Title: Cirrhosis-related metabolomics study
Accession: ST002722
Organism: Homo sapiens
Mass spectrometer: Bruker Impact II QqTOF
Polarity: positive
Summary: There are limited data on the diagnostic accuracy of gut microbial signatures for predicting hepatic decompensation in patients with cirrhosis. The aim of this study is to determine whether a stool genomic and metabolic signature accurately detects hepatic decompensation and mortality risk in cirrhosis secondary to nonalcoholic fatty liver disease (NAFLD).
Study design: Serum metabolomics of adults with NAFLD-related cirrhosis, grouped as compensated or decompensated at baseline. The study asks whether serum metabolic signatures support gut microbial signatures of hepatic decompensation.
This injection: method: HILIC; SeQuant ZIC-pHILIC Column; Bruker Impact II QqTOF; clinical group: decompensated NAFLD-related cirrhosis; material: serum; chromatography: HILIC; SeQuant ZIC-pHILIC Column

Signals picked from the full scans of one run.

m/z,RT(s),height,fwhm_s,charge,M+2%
344.235,8,4.4e2,8,-,-
210.092,10,8.1e2,6,-,-
115.074,13,5.3e2,8,-,-
115.091,15,5.3e2,21,-,-
419.328,15,4.8e2,10,-,-
239.156,15,7.8e2,10,-,-
664.471,16,5.7e2,9,-,-
73.068,17,6.0e2,8,-,-
391.292,17,5.3e2,12,-,-
128.031,18,6.8e2,40,-,-
171.107,20,4.4e2,10,-,-
628.391,22,5.5e2,12,-,-
181.078,22,4.5e2,8,-,-
347.204,23,6.5e2,23,-,-
628.380,23,5.6e2,13,-,-
147.119,23,4.8e2,4,-,-
163.081,23,4.6e2,13,-,-
117.096,23,4.5e2,8,-,-
159.071,24,6.9e2,54,-,-
210.095,24,6.3e2,12,-,-
168.076,24,5.8e2,13,-,-
376.349,25,6.6e2,24,-,-
296.121,26,6.0e2,8,-,-
345.209,26,4.6e2,9,-,-
664.466,28,6.8e2,36,-,-
297.287,28,4.6e2,7,-,-
312.210,29,4.1e2,13,-,-
199.174,31,5.0e2,7,-,-
246.212,32,9.0e2,14,-,-
133.110,32,4.8e2,8,-,-
113.064,33,6.7e2,12,-,-
168.076,35,6.6e2,19,-,-
382.088,35,5.0e2,8,-,-
403.100,36,5.8e2,29,-,-
89.075,36,4.8e2,6,-,-
391.291,36,7.3e2,7,-,-
345.214,36,6.4e2,17,-,-
251.191,36,5.2e2,18,-,-
251.996,36,4.6e2,7,-,-
100.080,36,4.1e2,7,-,-
115.073,39,5.0e2,6,-,-
229.207,40,4.8e2,8,-,-
115.075,41,8.2e2,47,-,-
128.087,41,6.9e2,12,-,-
137.076,41,4.9e2,14,-,-
109.081,41,4.9e2,23,-,-
244.197,41,4.4e2,10,-,-
368.074,41,6.9e2,34,-,-
147.118,41,4.0e2,6,-,-
628.383,42,6.6e2,39,-,-
309.233,42,4.5e2,12,-,-
297.250,42,5.7e2,15,-,-
682.500,42,5.3e2,16,-,-
115.092,44,4.7e2,7,-,-
378.099,45,4.6e2,6,-,-
123.060,45,8.8e2,26,-,-
136.067,45,7.4e2,14,-,-
113.064,45,6.9e2,49,-,-
348.319,49,4.7e2,12,-,-
171.106,49,4.7e2,8,-,-
210.093,49,1.1e3,20,-,-
144.107,49,6.4e2,39,-,-
419.324,49,5.9e2,30,-,-
265.008,50,8.5e2,12,-,-
305.193,50,4.9e2,10,-,-
345.213,50,4.6e2,6,-,-
331.293,50,1.2e3,14,-,-
141.118,53,7.4e2,28,-,-
246.213,53,8.2e2,32,-,-
391.291,54,5.6e2,23,-,-
119.092,55,6.5e2,28,-,-
311.207,57,1.0e3,21,-,-
368.071,57,5.7e2,6,-,-
251.193,57,5.5e2,6,-,-
126.060,58,6.3e2,27,-,-
364.053,59,5.8e2,40,-,-
296.123,60,8.5e2,53,-,-
339.350,60,8.4e2,13,-,-
102.132,61,6.9e2,27,-,-
255.238,61,4.4e2,3,-,-
347.204,61,9.1e2,45,-,-
340.043,61,6.1e2,20,-,-
378.097,61,5.9e2,16,-,-
309.236,61,4.3e2,10,-,-
171.107,63,5.3e2,7,-,-
155.112,63,4.5e2,8,-,-
376.348,65,8.3e2,13,-,-
144.107,65,7.3e2,15,-,-
329.221,65,6.0e2,11,-,-
146.086,65,5.8e2,49,-,-
368.074,65,5.4e2,8,-,-
172.139,65,5.2e2,7,-,-
136.067,66,6.4e2,14,-,-
664.471,66,5.7e2,10,-,-
265.010,67,1.1e3,36,-,-
339.354,68,5.2e2,5,-,-
403.104,68,4.9e2,5,-,-
130.091,70,6.2e2,19,-,-
239.156,70,4.8e2,10,-,-
725.288,73,2.1e3,8,1,-
